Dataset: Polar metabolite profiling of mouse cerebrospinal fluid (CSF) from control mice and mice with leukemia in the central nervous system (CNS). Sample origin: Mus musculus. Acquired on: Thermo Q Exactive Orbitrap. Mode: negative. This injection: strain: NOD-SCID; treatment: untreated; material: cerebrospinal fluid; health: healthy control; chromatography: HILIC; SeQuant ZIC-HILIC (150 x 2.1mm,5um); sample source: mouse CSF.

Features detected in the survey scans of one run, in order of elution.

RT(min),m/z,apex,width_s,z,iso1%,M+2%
0.25,80.965,1.5e6,230,-,-,-
0.40,123.902,8.0e5,99,-,-,-
0.73,96.970,8.9e5,47,-,-,-
0.80,123.056,8.7e5,10,-,-,-
0.95,123.056,1.0e6,32,-,-,-
1.25,117.019,1.6e6,77,-,-,-
1.25,88.004,6.5e5,8,-,-,-
1.33,88.004,5.9e5,23,-,-,-
1.68,109.041,5.7e5,23,-,-,-
1.68,313.079,5.6e5,11,1,24,-
1.71,165.041,1.1e6,11,-,-,-
1.71,96.970,8.4e5,21,-,-,-
1.73,354.204,4.6e5,11,-,-,-
1.73,435.959,4.7e6,10,1,9,-
1.73,325.185,4.3e6,13,1,20,-
1.73,397.227,1.9e6,11,1,20,-
1.73,300.948,8.9e5,8,-,-,-
1.73,441.254,8.3e5,17,-,-,-
1.73,318.980,7.9e5,8,-,-,-
1.73,362.971,7.5e5,6,-,-,-
1.73,298.926,6.8e5,3,-,-,-
1.73,485.280,5.6e5,8,-,-,-
1.73,298.929,4.4e5,3,-,-,-
1.73,516.030,4.4e5,6,-,-,-
1.73,368.978,4.3e5,4,-,-,-
1.73,223.029,4.1e5,3,-,-,-
1.75,692.156,6.0e5,7,-,-,-
1.76,353.201,2.9e6,14,-,-,-
1.76,749.193,1.1e6,11,-,-,-
1.76,422.770,8.1e5,11,-,-,-
1.76,615.923,6.5e5,4,-,-,-
1.76,317.143,6.4e5,4,-,-,-
1.76,312.973,6.0e5,3,-,-,-
1.76,323.169,5.4e5,6,-,-,-
1.76,485.992,4.7e5,6,-,-,-
1.76,251.132,4.6e5,3,-,-,-
1.76,76.575,4.3e5,6,-,-,-
1.78,313.165,1.2e6,13,-,-,-
1.79,94.113,3.3e6,13,-,-,-
1.79,295.138,1.8e6,10,-,-,-
1.79,798.254,1.2e6,10,-,-,-
1.79,283.138,1.1e6,10,-,-,-
1.79,310.178,9.8e5,8,-,-,-
1.79,388.061,8.8e5,15,-,-,-
1.79,124.040,8.3e5,28,-,-,-
1.79,237.117,7.2e5,6,-,-,-
1.79,279.164,5.8e5,8,-,-,-
1.79,80.131,4.7e5,10,-,-,-
1.81,260.993,2.2e6,15,-,-,-
1.81,416.948,7.0e5,17,-,-,-
1.81,308.990,5.9e5,10,-,-,-
1.81,690.159,4.4e6,11,-,-,-
1.81,180.013,3.9e6,13,-,-,-
1.81,391.025,3.3e6,8,-,-,-
1.81,244.009,2.9e6,11,-,-,-
1.81,691.153,2.3e6,11,-,-,-
1.81,723.159,2.2e6,10,-,-,-
1.81,226.006,2.0e6,5,-,-,-
1.81,733.183,1.9e6,11,-,-,-
1.81,280.953,1.8e6,8,-,-,-
1.81,868.987,1.7e6,14,-,-,-
1.81,456.965,1.6e6,9,-,-,-
1.81,379.040,1.6e6,12,-,-,-
1.81,382.998,1.5e6,11,-,-,-
1.81,185.969,1.5e6,21,-,-,-
1.81,410.979,1.4e6,13,-,-,-
1.81,852.004,1.4e6,11,-,-,-
1.81,309.154,1.3e6,10,-,-,-
1.81,351.005,1.2e6,8,-,-,-
1.81,422.950,1.2e6,8,-,-,-
1.81,378.812,1.1e6,8,-,-,-
1.81,378.968,9.8e5,13,-,-,-
1.81,327.164,9.5e5,8,-,-,-
1.81,218.986,8.6e5,8,-,-,-
1.81,135.986,7.5e5,13,-,-,-
1.81,325.148,7.1e5,8,-,-,-
1.81,341.061,6.8e5,13,-,-,-
1.81,306.027,6.4e5,8,-,-,-
1.81,336.012,6.2e5,14,-,-,-
1.81,269.122,6.0e5,10,-,-,-
1.81,379.207,5.2e5,12,-,-,-
1.81,242.020,5.0e5,8,-,-,-
1.81,583.361,4.9e5,11,-,-,-
1.83,290.991,8.5e5,12,-,-,-
1.83,281.122,5.2e5,7,-,-,-
1.83,693.137,5.1e5,13,-,-,-
1.83,661.123,4.6e5,10,-,-,-
1.84,308.981,4.4e6,11,-,-,-
1.84,422.959,2.7e6,9,-,-,-
1.84,878.977,2.3e6,13,-,-,-
1.84,94.226,1.7e6,11,-,-,-
1.84,105.751,1.6e6,14,-,-,-
1.84,832.987,1.6e6,8,-,-,-
1.84,815.032,1.5e6,14,-,-,-
1.84,422.764,1.4e6,11,-,-,-
1.84,94.753,1.3e6,13,-,-,-
1.84,337.013,1.3e6,8,-,-,-
1.84,179.017,1.0e6,13,-,-,-
1.84,210.041,9.7e5,35,-,-,-
1.84,239.129,9.5e5,6,-,-,-
1.84,239.060,9.2e5,21,-,-,-
1.84,154.996,9.2e5,14,-,-,-
1.84,94.224,9.1e5,11,-,-,-
1.84,334.002,8.6e5,9,-,-,-
1.84,182.028,6.7e5,8,-,-,-
1.84,288.016,6.4e5,8,-,-,-
1.84,108.004,6.2e5,8,-,-,-
1.84,353.975,6.1e5,11,-,-,-
1.84,225.928,5.8e5,11,-,-,-
1.84,413.197,5.5e5,5,-,-,-
1.84,91.700,4.7e5,11,-,-,-
1.84,244.017,4.3e5,9,-,-,-
1.86,506.979,1.7e6,17,-,-,-
1.86,305.019,1.4e6,11,-,-,-
1.86,305.975,1.4e6,8,-,-,-
1.86,633.092,1.2e6,7,1,48,-
1.87,275.980,4.1e6,12,-,-,-
1.87,393.023,4.0e6,11,-,-,-
1.87,276.988,3.7e6,14,1,15,-
1.87,224.003,2.3e6,13,-,-,-
1.87,212.002,2.0e6,11,-,-,-
1.87,259.985,1.7e6,13,-,-,-
1.87,229.017,1.6e6,9,-,-,-
1.87,123.999,1.6e6,19,-,-,-
1.87,209.085,1.5e6,11,-,-,-
1.87,168.966,1.5e6,13,-,-,-
1.87,257.990,1.5e6,15,-,-,-
1.87,426.987,1.4e6,9,-,-,-
1.87,151.981,1.3e6,9,-,-,-
1.87,737.175,1.2e6,10,-,-,-
1.87,879.980,1.1e6,9,-,-,-
1.87,343.261,9.8e5,9,-,-,-
1.87,363.978,9.7e5,9,-,-,-
1.87,236.096,9.6e5,5,-,-,-
1.87,318.998,9.1e5,6,-,-,-
1.87,421.038,8.9e5,13,-,-,-
1.87,309.985,8.7e5,6,-,-,-
1.87,619.076,7.6e5,8,-,-,-
1.87,122.991,7.5e5,19,-,-,-
1.87,373.992,7.3e5,11,-,-,-
1.87,94.334,7.2e5,13,-,-,-
1.87,269.131,7.1e5,11,-,-,-
1.87,316.011,6.2e5,12,-,-,-
1.87,267.025,6.1e5,8,-,-,-
1.87,279.124,6.0e5,15,-,-,-
1.87,477.081,5.8e5,9,-,-,-
1.87,251.096,5.4e5,8,-,-,-
1.87,289.980,5.1e5,6,-,-,-
1.87,243.011,4.2e5,3,-,-,-
1.87,665.378,4.0e5,10,-,-,-
1.89,698.011,6.3e5,8,-,-,-
1.89,269.213,4.8e5,3,-,-,-
1.89,423.036,1.5e6,6,-,-,-
1.89,376.211,1.0e6,6,-,-,-
1.89,423.970,7.7e5,5,-,-,-
1.89,346.033,6.2e5,7,-,-,-
1.89,257.982,5.3e5,11,-,-,-
1.89,110.991,5.2e5,6,-,-,-
1.89,229.144,4.9e5,5,-,-,-
1.89,354.197,4.8e5,12,-,-,-
1.89,375.997,4.5e5,10,-,-,-
1.89,193.091,4.0e5,8,-,-,-
1.92,350.985,2.4e6,12,-,-,-
1.92,352.982,1.8e6,16,-,-,-
1.92,195.070,1.4e6,9,-,-,-
1.92,199.170,1.2e6,8,-,-,-
1.92,251.483,1.1e6,6,-,-,-
1.92,394.026,8.4e5,11,-,-,-
1.92,409.986,7.5e5,13,-,-,-
1.92,88.988,6.9e5,102,-,-,-
1.92,273.478,6.8e5,9,-,-,-
1.92,223.134,6.1e5,11,-,-,-
1.92,275.006,6.0e5,7,-,-,-
1.92,241.181,6.0e5,6,-,-,-
1.92,154.996,5.8e5,9,-,-,-
1.92,233.155,5.1e5,5,-,-,-
1.92,335.187,4.7e5,13,-,-,-
1.94,269.140,8.5e5,15,-,-,-
1.94,249.150,5.4e5,7,-,-,-
1.95,456.974,3.2e6,9,-,-,-
1.95,349.978,2.3e6,9,-,-,-
1.95,503.974,2.0e6,11,1,26,42
1.95,551.956,1.4e6,11,-,-,-
1.95,495.282,1.1e6,11,-,-,-
1.95,646.988,8.7e5,9,-,-,-
1.95,315.229,8.5e5,8,-,-,-
1.95,583.335,7.8e5,9,-,-,-
1.95,309.207,7.6e5,7,-,-,-
1.95,211.134,7.3e5,14,-,-,-
1.95,236.484,7.1e5,5,-,-,-
1.95,335.224,7.0e5,11,-,-,-
1.95,327.218,6.7e5,14,-,-,-
1.95,585.928,6.2e5,9,-,-,-
1.95,627.363,6.2e5,8,-,-,-
1.95,325.176,6.0e5,8,-,-,-
1.95,311.223,5.8e5,8,-,-,-
1.95,313.239,4.9e5,9,-,-,-
1.95,213.150,4.8e5,13,-,-,-
1.95,349.203,4.6e5,15,-,-,-
1.95,163.113,4.4e5,93,-,-,-
1.95,323.187,3.9e5,19,-,-,-
1.96,583.931,9.9e5,10,-,-,-
1.96,321.208,6.3e5,13,-,-,-
1.96,651.362,4.0e5,6,-,-,-
1.97,639.902,1.5e6,13,1,20,-
1.97,272.096,1.4e6,8,1,15,-
1.97,458.970,1.4e6,10,-,-,-
1.97,185.155,1.3e6,10,-,-,-
1.97,296.037,1.1e6,8,-,-,-
1.97,347.189,9.4e5,6,-,-,-
1.97,226.006,9.1e5,7,-,-,-
1.97,187.134,8.7e5,13,-,-,-
1.97,253.145,8.1e5,9,-,-,-
1.97,451.256,7.7e5,10,-,-,-
1.97,172.143,7.4e5,13,-,-,-
1.97,770.059,7.1e5,11,-,-,-
1.97,310.172,7.1e5,6,-,-,-
1.97,605.059,6.6e5,7,-,-,-
1.97,175.088,5.7e5,10,-,-,-
1.97,303.162,4.7e5,11,-,-,-
1.97,288.158,4.2e5,6,-,-,-
1.97,607.334,3.9e5,8,-,-,-
1.97,277.181,3.9e5,6,-,-,-
1.99,454.987,1.5e6,8,1,17,-
1.99,539.308,1.0e6,13,1,21,-
1.99,230.997,5.8e5,6,-,-,-
2.00,346.051,4.6e6,12,1,16,-
2.00,165.041,3.2e6,10,-,-,-
2.00,302.061,2.2e6,13,-,-,-
2.00,356.960,1.3e6,10,-,-,-
2.00,376.974,1.3e6,10,1,29,-
2.00,181.054,9.2e5,11,-,-,-
2.00,332.975,8.2e5,12,-,-,-
2.00,332.984,8.0e5,10,-,-,-
2.00,209.095,7.7e5,10,-,-,-
2.00,407.230,7.5e5,9,-,-,-
2.00,457.978,7.1e5,10,-,-,-
2.00,138.002,5.9e5,11,-,-,-
2.00,153.092,5.8e5,14,-,-,-
2.00,331.192,4.3e5,16,-,-,-
2.00,515.992,4.3e5,13,-,-,-
2.00,355.966,4.3e5,13,-,-,-
2.00,318.169,4.0e5,8,-,-,-
2.02,354.963,2.9e6,11,-,-,-
2.02,591.945,1.4e6,10,-,-,-
2.02,401.266,1.0e6,11,-,-,-
2.02,250.064,9.6e5,13,-,-,-
2.02,575.950,9.3e5,11,1,26,-
2.02,169.087,8.2e5,14,-,-,-
2.02,363.203,6.0e5,7,-,-,-
2.02,199.134,5.9e5,17,-,-,-
2.02,202.109,5.2e5,6,-,-,-
2.02,125.097,5.0e5,13,-,-,-
2.02,778.971,4.8e5,8,-,-,-
2.02,591.044,4.4e5,6,-,-,-
2.04,443.172,7.3e5,10,1,32,-
2.05,201.113,3.5e6,8,1,11,-
2.05,287.198,2.5e6,7,1,16,-
2.05,167.038,1.4e6,13,-,-,-
2.05,329.234,1.3e6,8,-,-,-
2.05,173.118,1.2e6,16,-,-,-
2.05,212.012,1.0e6,10,-,-,-
2.05,233.076,8.0e5,11,-,-,-
2.05,244.029,5.6e5,13,-,-,-
2.05,221.082,4.6e5,11,-,-,-
2.05,337.202,4.6e5,18,-,-,-
2.05,285.171,4.4e5,14,-,-,-
2.05,472.980,4.3e5,11,-,-,-
2.07,279.045,5.5e5,7,-,-,-
2.07,449.049,4.3e5,14,1,38,-
2.08,177.092,7.8e5,11,-,-,-
2.08,227.129,5.2e5,15,-,-,-
2.08,283.192,4.3e5,9,-,-,-
2.10,682.016,2.2e6,5,1,29,14
2.10,337.133,1.0e6,9,1,24,-
2.10,389.128,8.2e5,6,-,-,-
2.10,344.027,4.4e5,8,-,-,-
2.10,319.177,4.3e5,6,-,-,-
2.10,185.987,2.7e6,8,-,-,-
2.10,208.044,2.1e6,8,-,-,-
2.10,517.024,1.5e6,4,1,22,-
2.10,199.098,1.1e6,11,-,-,-
2.10,137.978,9.0e5,8,-,-,-
2.10,343.213,7.1e5,17,-,-,-
2.10,390.041,5.8e5,6,-,-,-
2.10,141.092,5.7e5,13,-,-,-
2.10,139.994,5.5e5,6,-,-,-
2.10,189.092,4.9e5,10,-,-,-
2.10,82.996,4.5e5,8,-,-,-
2.10,197.119,4.4e5,13,-,-,-
2.10,373.235,4.4e5,6,-,-,-
2.10,272.062,4.3e5,6,-,-,-
2.10,369.214,4.3e5,6,-,-,-
2.10,244.094,4.3e5,7,-,-,-
2.10,255.045,4.0e5,6,-,-,-
2.13,138.020,4.7e6,18,-,-,-
2.13,187.098,1.8e6,8,-,-,-
2.13,197.996,1.8e6,8,-,-,-
2.13,185.028,1.8e6,10,-,-,-
2.13,209.055,1.3e6,14,-,-,-
2.13,275.136,1.3e6,6,-,-,-
2.13,162.039,1.2e6,8,-,-,-
2.13,185.118,9.2e5,14,-,-,-
2.13,209.045,8.5e5,10,-,-,-
2.13,154.981,7.7e5,8,-,-,-
2.13,180.030,7.2e5,11,-,-,-
2.13,185.023,6.6e5,6,-,-,-
2.13,393.982,5.7e5,7,-,-,-
2.13,211.025,5.2e5,11,-,-,-
2.13,518.993,4.1e5,12,-,-,-
2.13,275.150,3.9e5,6,-,-,-
2.15,519.986,6.4e5,16,1,17,-
2.15,435.034,5.3e5,6,1,9,-
2.15,277.581,5.0e5,5,-,-,-
2.16,313.250,4.8e6,5,1,21,-
2.16,304.113,3.7e6,5,1,15,5
2.16,299.041,3.1e6,10,1,14,-
2.16,195.030,3.0e6,8,-,-,-
2.16,102.056,2.8e6,11,-,-,-
2.16,145.087,2.2e6,8,-,-,-
2.16,517.990,1.8e6,13,-,-,-
2.16,175.098,1.7e6,6,-,-,-
2.16,697.217,1.3e6,4,1,32,-
2.16,360.240,1.2e6,5,1,17,-
2.16,159.103,1.2e6,10,-,-,-
2.16,246.039,1.1e6,4,-,-,-
2.16,237.125,1.0e6,11,-,-,-
2.16,285.126,9.9e5,4,-,-,-
2.16,481.998,9.9e5,4,1,12,-
2.16,183.103,9.8e5,14,-,-,-
2.16,154.051,9.5e5,11,-,-,-
2.16,252.080,9.3e5,13,-,-,-
2.16,209.009,9.3e5,13,-,-,-
2.16,228.161,8.8e5,4,-,-,-
2.16,241.145,8.5e5,19,-,-,-
2.16,561.971,7.9e5,8,1,29,-
2.16,189.113,7.2e5,11,-,-,-
2.16,345.204,6.7e5,4,-,-,-
2.16,325.203,6.5e5,4,-,-,-
2.16,301.166,6.4e5,4,-,-,-
2.16,312.055,6.1e5,6,-,-,-
2.16,315.182,5.7e5,5,-,-,-
2.16,289.932,5.5e5,5,-,-,-
2.16,163.077,5.5e5,10,-,-,-
2.16,185.082,5.5e5,14,-,-,-
2.16,127.077,5.5e5,6,-,-,-
2.16,224.057,5.2e5,4,-,-,-
2.16,231.124,5.1e5,3,-,-,-
2.16,359.209,5.1e5,5,-,-,-
2.16,300.182,5.1e5,4,-,-,-
2.16,513.995,5.0e5,5,1,10,-
2.16,243.124,4.9e5,6,-,-,-
2.16,431.229,4.8e5,5,-,-,-
2.16,281.161,4.8e5,4,-,-,-
2.16,215.129,4.7e5,6,-,-,-
2.16,223.025,4.6e5,5,-,-,-
2.16,225.113,4.5e5,10,-,-,-
2.16,315.143,4.4e5,5,-,-,-
2.16,213.023,4.3e5,6,-,-,-
2.16,486.246,4.1e5,5,-,-,-
2.16,155.108,4.0e5,16,-,-,-
2.16,329.198,4.0e5,5,-,-,-
2.18,646.989,2.1e6,6,1,25,16
2.18,266.991,2.0e6,11,1,10,-
2.18,309.102,6.6e5,5,-,-,-
2.18,285.219,4.2e6,5,1,16,-
2.18,661.058,2.8e6,7,1,25,11
2.18,394.119,1.7e6,7,1,28,32
2.18,157.087,1.5e6,22,-,-,-
2.18,577.028,5.2e5,6,1,11,-
2.20,421.018,4.7e5,15,-,-,-
2.21,135.051,9.7e5,8,-,-,-
2.24,135.061,1.1e6,18,-,-,-
2.24,135.014,4.1e5,10,-,-,-
2.26,197.009,1.6e6,14,-,-,-
2.26,208.025,1.2e6,13,-,-,-
2.26,253.047,9.1e5,27,-,-,-
2.26,174.077,8.5e5,108,-,-,-
2.26,148.062,6.2e5,35,-,-,-
2.26,391.082,5.0e5,10,-,-,-
2.26,491.107,4.2e5,23,-,-,-
2.26,229.023,4.0e5,29,-,-,-
2.26,200.002,3.9e5,14,-,-,-
2.29,115.076,5.0e6,8,-,-,-
2.29,155.019,5.0e5,13,-,-,-
2.32,207.012,4.9e6,16,-,-,-
2.32,151.051,3.9e6,30,-,-,-
2.32,476.115,1.7e6,22,1,17,-
2.32,497.093,1.0e6,24,-,-,-
2.32,334.051,4.1e5,26,-,-,-
2.34,259.034,8.4e5,32,-,-,-
2.34,145.077,7.5e5,37,-,-,-
2.34,208.016,5.5e5,14,-,-,-
2.34,285.026,4.4e5,14,1,5,-
2.34,197.049,4.0e5,16,-,-,-
2.37,122.007,4.4e6,16,-,-,-
2.37,126.996,6.7e5,18,-,-,-
2.37,178.984,4.6e5,14,-,-,-
2.37,135.098,4.0e5,14,-,-,-
2.37,179.000,3.9e5,6,-,-,-
